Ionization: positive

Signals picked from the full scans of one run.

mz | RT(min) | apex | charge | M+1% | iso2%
186.973 | 0.21 | 1.7e2 | - | - | -
186.975 | 0.35 | 1.7e2 | - | - | -
186.979 | 0.40 | 1.4e2 | - | - | -
186.973 | 0.49 | 1.8e2 | - | - | -
432.854 | 0.70 | 1.9e2 | - | - | -
128.021 | 0.72 | 2.1e2 | - | - | -
200.977 | 0.72 | 1.9e2 | - | - | -
200.939 | 0.73 | 4.5e2 | - | - | -
111.012 | 0.73 | 4.1e2 | - | - | -
414.880 | 0.73 | 2.5e2 | 1 | 31 | 74
312.920 | 0.73 | 1.7e2 | - | - | -
400.904 | 0.73 | 1.4e2 | - | - | -
544.834 | 0.73 | 1.4e2 | - | - | -
459.852 | 0.74 | 4.2e2 | - | - | -
239.966 | 0.74 | 2.7e2 | - | - | -
312.917 | 0.74 | 1.8e2 | - | - | -
686.809 | 0.74 | 1.5e2 | - | - | -
688.798 | 0.74 | 1.4e2 | - | - | -
458.849 | 0.74 | 1.8e3 | 1 | 24 | 22
474.827 | 0.74 | 1.5e3 | - | - | -
344.870 | 0.74 | 1.2e3 | 1 | 8 | -
588.809 | 0.74 | 9.8e2 | 1 | 34 | 32
328.894 | 0.74 | 7.0e2 | 1 | 20 | 27
442.875 | 0.74 | 7.0e2 | 1 | 37 | 40
572.833 | 0.74 | 6.6e2 | 1 | 39 | 46
604.789 | 0.74 | 5.7e2 | 1 | 19 | -
112.008 | 0.74 | 4.2e2 | - | - | -
718.767 | 0.74 | 3.1e2 | 1 | 48 | 45
702.790 | 0.74 | 2.7e2 | 1 | 56 | 62
556.855 | 0.74 | 2.2e2 | 1 | 58 | 74
216.949 | 0.74 | 2.2e2 | - | - | -
475.837 | 0.74 | 1.9e2 | - | - | -
398.904 | 0.74 | 1.9e2 | - | - | -
606.812 | 0.74 | 1.9e2 | - | - | -
476.839 | 0.74 | 1.6e2 | - | - | -
214.907 | 0.75 | 1.8e3 | - | - | -
198.931 | 0.75 | 1.5e3 | - | - | -
109.999 | 0.75 | 1.0e3 | - | - | -
125.981 | 0.75 | 9.0e2 | - | - | -
199.942 | 0.75 | 4.3e2 | - | - | -
239.967 | 0.75 | 2.8e2 | - | - | -
225.988 | 0.75 | 2.4e2 | - | - | -
478.824 | 0.75 | 1.8e2 | - | - | -
130.968 | 0.75 | 1.6e2 | - | - | -
114.989 | 0.75 | 1.5e2 | - | - | -
201.971 | 0.75 | 1.4e2 | - | - | -
182.959 | 0.76 | 8.0e2 | - | - | -
223.987 | 0.76 | 6.7e2 | - | - | -
184.961 | 0.76 | 3.3e2 | - | - | -
183.964 | 0.76 | 2.9e2 | - | - | -
224.991 | 0.76 | 2.4e2 | - | - | -
146.166 | 0.76 | 2.3e2 | - | - | -
151.036 | 0.76 | 2.1e2 | - | - | -
464.811 | 0.77 | 1.9e2 | - | - | -
218.911 | 0.77 | 1.9e2 | - | - | -
139.914 | 0.82 | 1.5e3 | - | - | -
240.864 | 0.82 | 9.6e2 | - | - | -
141.914 | 0.82 | 2.6e2 | - | - | -
242.864 | 0.82 | 2.6e2 | - | - | -
341.814 | 0.83 | 5.1e2 | - | - | -
505.754 | 0.83 | 4.9e2 | - | - | -
606.705 | 0.83 | 4.6e2 | - | - | -
404.801 | 0.83 | 4.0e2 | - | - | -
568.740 | 0.83 | 2.0e2 | - | - | -
669.692 | 0.83 | 1.9e2 | - | - | -
467.787 | 0.83 | 1.9e2 | - | - | -
489.777 | 0.83 | 1.7e2 | - | - | -
507.751 | 0.83 | 1.6e2 | - | - | -
754.677 | 0.83 | 1.4e2 | - | - | -
147.076 | 0.84 | 2.2e2 | - | - | -
142.977 | 0.84 | 1.5e2 | - | - | -
101.950 | 0.84 | 1.5e2 | - | - | -
104.101 | 0.85 | 8.4e2 | - | - | -
130.048 | 0.85 | 3.6e2 | 1 | 9 | -
148.060 | 0.85 | 3.2e2 | - | - | -
455.112 | 0.88 | 2.7e2 | 1 | 18 | -
353.080 | 0.89 | 4.1e2 | 1 | 14 | -
381.068 | 0.91 | 2.8e3 | - | - | -
382.078 | 0.91 | 5.9e2 | - | - | -
383.078 | 0.91 | 4.3e2 | - | - | -
365.101 | 0.91 | 3.1e2 | 1 | 16 | -
482.028 | 0.91 | 1.9e2 | - | - | -
444.064 | 0.91 | 1.7e2 | - | - | -
543.129 | 0.92 | 4.7e2 | - | - | -
365.104 | 0.92 | 2.9e2 | 1 | 17 | -
308.087 | 0.96 | 6.5e2 | 1 | 14 | -
515.089 | 0.96 | 1.9e2 | 1 | 22 | -
118.086 | 0.96 | 1.6e2 | - | - | -
196.045 | 0.97 | 2.2e2 | 1 | 10 | -
513.966 | 0.97 | 1.8e2 | - | - | -
396.053 | 0.98 | 2.7e2 | - | - | -
476.005 | 0.98 | 2.4e2 | 1 | 19 | 24
358.097 | 0.98 | 1.6e2 | - | - | -
818.118 | 0.98 | 1.6e2 | 1 | 36 | 30
230.988 | 1.03 | 1.8e2 | - | - | -
231.974 | 1.16 | 2.1e2 | - | - | -
324.967 | 1.18 | 4.6e2 | 1 | 10 | 42
177.041 | 1.25 | 1.6e2 | - | - | -
118.085 | 1.31 | 2.9e2 | - | - | -
348.068 | 1.31 | 1.7e2 | - | - | -
143.959 | 1.37 | 2.9e2 | - | - | -
179.047 | 1.45 | 2.0e2 | - | - | -
310.087 | 1.45 | 2.4e2 | 1 | 11 | -
308.079 | 1.46 | 2.1e3 | - | - | -
309.092 | 1.46 | 4.5e2 | - | - | -
289.978 | 1.51 | 2.8e2 | - | - | -
129.018 | 1.51 | 1.6e2 | - | - | -
440.977 | 1.52 | 5.5e2 | 1 | 14 | 43
291.973 | 1.52 | 1.6e2 | - | - | -
437.970 | 1.52 | 1.4e2 | - | - | -
493.973 | 1.64 | 2.4e2 | - | - | -
215.959 | 1.64 | 1.9e2 | - | - | -
495.968 | 1.65 | 1.4e2 | 1 | 21 | -
254.988 | 1.71 | 4.1e2 | - | - | -
256.975 | 1.71 | 2.7e2 | - | - | -
213.963 | 1.72 | 3.8e2 | 1 | 10 | -
228.966 | 1.73 | 1.4e2 | - | - | -
184.985 | 1.76 | 1.8e2 | - | - | -
332.131 | 1.78 | 2.7e2 | - | - | -
215.979 | 1.85 | 2.3e2 | - | - | -
132.100 | 2.00 | 4.1e2 | 1 | 10 | -
100.507 | 2.07 | 1.5e2 | - | - | -
115.964 | 2.08 | 2.2e2 | - | - | -
243.933 | 2.15 | 4.4e2 | - | - | -
245.930 | 2.15 | 3.5e2 | - | - | -
292.940 | 2.16 | 3.0e2 | - | - | -
231.477 | 2.16 | 2.5e2 | 1 | 22 | -
524.950 | 2.16 | 2.1e2 | - | - | -
374.903 | 2.16 | 1.8e2 | - | - | -
331.926 | 2.16 | 1.4e2 | - | - | -
338.922 | 2.16 | 1.6e3 | - | - | -
384.930 | 2.16 | 9.0e2 | - | - | -
112.013 | 2.16 | 5.4e2 | - | - | -
401.923 | 2.16 | 4.9e2 | - | - | -
142.351 | 2.16 | 4.5e2 | - | - | -
144.007 | 2.16 | 3.1e2 | - | - | -
403.920 | 2.16 | 2.5e2 | - | - | -
524.954 | 2.16 | 1.9e2 | - | - | -
141.993 | 2.17 | 1.3e3 | - | - | -
340.923 | 2.17 | 8.7e2 | 1 | 14 | 25
142.294 | 2.17 | 6.0e2 | - | - | -
381.925 | 2.17 | 5.1e2 | - | - | -
386.928 | 2.17 | 4.7e2 | - | - | -
240.463 | 2.17 | 4.0e2 | 2 | 16 | -
143.010 | 2.17 | 3.4e2 | - | - | -
382.931 | 2.17 | 3.0e2 | - | - | -
124.981 | 2.17 | 2.9e2 | - | - | -
239.463 | 2.17 | 2.6e2 | - | - | -
377.930 | 2.17 | 2.5e2 | - | - | -
142.194 | 2.17 | 2.3e2 | - | - | -
241.462 | 2.17 | 2.0e2 | - | - | -
472.930 | 2.17 | 2.0e2 | - | - | -
479.928 | 2.17 | 2.0e2 | - | - | -
310.962 | 2.17 | 1.9e2 | - | - | -
163.991 | 2.17 | 1.9e2 | - | - | -
339.932 | 2.17 | 1.6e2 | - | - | -
301.976 | 2.17 | 1.5e2 | - | - | -
294.938 | 2.17 | 1.5e2 | - | - | -
215.462 | 2.17 | 1.4e2 | 1 | 13 | -
289.017 | 2.17 | 1.4e2 | - | - | -
145.955 | 2.22 | 1.8e2 | - | - | -
226.068 | 2.34 | 4.9e2 | - | - | -
143.959 | 2.36 | 2.3e2 | - | - | -
120.079 | 2.49 | 3.6e2 | 1 | 16 | -
240.045 | 2.50 | 9.4e2 | 1 | 14 | -
384.112 | 2.59 | 3.0e2 | 1 | 17 | -
220.115 | 2.65 | 1.6e2 | - | - | -
206.044 | 2.71 | 1.5e2 | - | - | -
319.132 | 2.85 | 3.7e2 | 1 | 15 | -
353.072 | 2.85 | 3.4e2 | 1 | 14 | 44
335.107 | 2.85 | 2.7e2 | - | - | -
191.020 | 2.85 | 1.7e2 | - | - | -
135.101 | 2.85 | 1.6e2 | - | - | -
246.972 | 2.92 | 1.8e2 | - | - | -
437.020 | 2.92 | 1.4e2 | - | - | -
287.999 | 2.93 | 2.4e2 | - | - | -
477.977 | 3.06 | 5.9e2 | 1 | 18 | 56
381.066 | 3.08 | 1.4e2 | - | - | -
188.069 | 3.15 | 3.4e2 | - | - | -
205.096 | 3.15 | 2.2e2 | 1 | 15 | -
414.156 | 3.33 | 9.5e2 | 1 | 22 | 15
252.105 | 3.33 | 9.5e2 | 1 | 16 | 13
550.035 | 3.33 | 8.6e2 | 1 | 21 | 53
202.123 | 3.33 | 6.1e2 | 1 | 16 | -
234.097 | 3.33 | 3.0e2 | 1 | 12 | 13
548.032 | 3.33 | 2.2e2 | 1 | 28 | -
308.025 | 3.33 | 2.1e2 | - | - | -
381.138 | 3.33 | 1.3e2 | - | - | -
504.985 | 3.36 | 4.8e2 | 1 | 25 | 54
207.058 | 3.36 | 3.6e2 | 1 | 12 | -
369.108 | 3.36 | 1.9e2 | 1 | 24 | -
130.064 | 3.37 | 3.7e2 | 1 | 14 | -
741.218 | 3.68 | 2.7e3 | 1 | 33 | 10
595.162 | 3.68 | 9.3e2 | 1 | 28 | 9
440.145 | 3.68 | 1.8e2 | - | - | -
797.144 | 3.68 | 1.5e2 | 1 | 49 | -
433.109 | 3.69 | 6.3e2 | 1 | 22 | 6
197.049 | 3.69 | 2.9e2 | 1 | 8 | -
456.147 | 3.81 | 1.6e2 | - | - | -
469.155 | 3.81 | 1.5e2 | - | - | -
